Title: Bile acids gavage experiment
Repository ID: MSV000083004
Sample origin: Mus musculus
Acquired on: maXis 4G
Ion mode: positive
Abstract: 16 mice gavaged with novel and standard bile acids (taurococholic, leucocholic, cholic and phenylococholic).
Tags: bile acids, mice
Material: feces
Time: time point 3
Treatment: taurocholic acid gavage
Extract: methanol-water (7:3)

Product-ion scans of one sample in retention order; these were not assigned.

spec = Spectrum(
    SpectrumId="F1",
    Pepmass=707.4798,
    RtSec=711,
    MZ=[90.982, 158.961, 160.105, 181.084, 183.056, 203.028, 226.941, 227.956, 251.120, 309.130, 337.270, 338.273, 359.196, 359.248, 360.256, 391.212, 495.261, 549.300, 639.489, 640.492, 641.503, 641.711],
    intensity=[2, 7, 3, 3, 2, 2, 4, 2, 2, 4, 8, 3, 3, 6, 2, 3, 3, 2, 100, 41, 11, 2]
)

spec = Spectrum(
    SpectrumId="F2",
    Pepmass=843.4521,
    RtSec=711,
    MZ=[90.980, 158.964, 159.967, 195.099, 198.957, 208.136, 226.949, 227.951, 231.073, 243.112, 254.100, 311.156, 323.120, 365.002, 526.265, 573.224, 593.326, 614.900, 639.492, 655.598, 841.675, 841.739],
    intensity=[10, 43, 3, 3, 3, 3, 100, 4, 2, 3, 2, 3, 3, 2, 3, 3, 2, 3, 8, 2, 2, 3]
)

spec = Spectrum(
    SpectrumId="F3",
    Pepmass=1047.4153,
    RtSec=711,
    MZ=[90.980, 179.095, 226.949, 273.092, 275.081, 292.964, 294.937, 295.221, 297.001, 362.920, 364.914, 385.197, 425.223, 430.908, 431.099, 434.973, 435.057, 516.220, 599.052, 639.482, 692.268],
    intensity=[3, 4, 100, 3, 3, 3, 17, 4, 3, 36, 3, 4, 3, 25, 3, 4, 3, 3, 4, 4, 3]
)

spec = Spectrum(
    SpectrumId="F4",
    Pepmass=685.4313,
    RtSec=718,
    MZ=[134.999, 158.967, 176.069, 205.082, 226.955, 231.061, 235.129, 243.016, 253.103, 275.160, 312.183, 329.166, 343.224, 351.133, 411.167, 413.182, 445.260, 551.315, 571.493, 627.525, 683.420, 685.430],
    intensity=[1, 2, 1, 1, 2, 1, 1, 1, 1, 1, 1, 1, 2, 1, 1, 1, 1, 1, 1, 1, 1, 100]
)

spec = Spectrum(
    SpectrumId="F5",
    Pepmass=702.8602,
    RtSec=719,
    MZ=[132.990, 133.088, 146.991, 158.965, 162.994, 197.084, 225.076, 226.952, 227.950, 248.111, 252.088, 253.105, 270.974, 362.920, 393.250, 430.918, 438.279, 441.184, 591.414],
    intensity=[7, 5, 4, 7, 7, 5, 6, 100, 7, 8, 6, 4, 7, 18, 4, 13, 5, 5, 5]
)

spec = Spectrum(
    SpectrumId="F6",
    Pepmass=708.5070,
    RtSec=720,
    MZ=[164.082, 176.063, 226.946, 233.038, 270.971, 298.014, 439.206, 495.260, 496.263, 551.244, 551.322, 552.328, 553.309, 607.387, 608.395, 609.392, 639.492, 640.481, 663.452, 664.454, 665.452, 708.511],
    intensity=[5, 7, 5, 5, 8, 6, 12, 48, 25, 6, 100, 17, 8, 76, 33, 5, 10, 7, 54, 13, 8, 6]
)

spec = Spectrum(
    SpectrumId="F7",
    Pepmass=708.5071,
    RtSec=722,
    MZ=[162.986, 226.954, 253.109, 270.982, 298.973, 351.180, 370.198, 435.230, 439.201, 445.210, 495.261, 496.262, 551.323, 552.322, 553.325, 607.384, 608.387, 609.396, 639.494, 663.442, 664.451, 665.455],
    intensity=[7, 10, 5, 9, 8, 7, 6, 5, 6, 5, 91, 31, 85, 30, 13, 100, 46, 14, 13, 96, 38, 29]
)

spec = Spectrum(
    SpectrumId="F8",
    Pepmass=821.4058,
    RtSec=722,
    MZ=[130.098, 145.125, 147.007, 158.969, 211.092, 221.082, 226.934, 239.128, 270.969, 275.007, 301.174, 307.108, 355.169, 411.238, 454.261, 487.075, 494.965, 685.429, 686.435, 687.428, 704.449, 750.552],
    intensity=[3, 3, 4, 4, 3, 3, 5, 3, 4, 3, 3, 3, 4, 3, 3, 3, 4, 100, 54, 10, 4, 3]
)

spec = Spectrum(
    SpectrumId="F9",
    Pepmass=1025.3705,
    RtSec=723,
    MZ=[158.959, 165.046, 209.072, 211.063, 226.952, 227.950, 237.105, 243.144, 312.023, 353.142, 361.221, 361.267, 362.923, 363.135, 363.173, 363.246, 365.128, 365.176, 367.164, 478.955, 547.296, 685.432],
    intensity=[4, 5, 5, 4, 100, 8, 5, 5, 5, 4, 7, 6, 26, 6, 11, 13, 6, 18, 16, 4, 4, 7]
)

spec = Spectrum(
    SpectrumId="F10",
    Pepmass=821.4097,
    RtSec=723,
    MZ=[103.081, 137.060, 158.966, 159.140, 187.020, 194.122, 203.162, 226.949, 233.811, 300.153, 311.014, 328.946, 331.152, 366.178, 378.991, 381.014, 430.905, 431.923, 683.817, 685.426, 686.434, 687.434],
    intensity=[7, 12, 5, 6, 5, 8, 8, 30, 5, 7, 5, 5, 8, 6, 5, 6, 6, 6, 5, 100, 52, 10]
)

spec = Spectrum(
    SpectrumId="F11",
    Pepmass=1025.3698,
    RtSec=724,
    MZ=[134.026, 158.963, 226.950, 228.951, 237.109, 294.947, 295.015, 311.008, 359.160, 361.196, 361.260, 362.209, 362.923, 363.180, 365.138, 365.191, 366.192, 367.168, 367.207, 685.436, 686.424, 696.015],
    intensity=[5, 9, 100, 5, 7, 7, 5, 5, 12, 6, 6, 5, 16, 8, 9, 26, 7, 8, 9, 6, 7, 5]
)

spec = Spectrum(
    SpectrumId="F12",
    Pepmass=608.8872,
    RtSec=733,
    MZ=[123.045, 132.988, 135.004, 158.968, 179.066, 181.089, 200.951, 203.030, 223.092, 226.950, 237.110, 268.931, 268.960, 269.988, 270.974, 283.258, 295.151, 309.171, 316.231, 336.924, 337.161, 351.175],
    intensity=[7, 9, 37, 9, 8, 6, 61, 6, 9, 52, 9, 5, 6, 8, 100, 13, 7, 6, 6, 14, 7, 6]
)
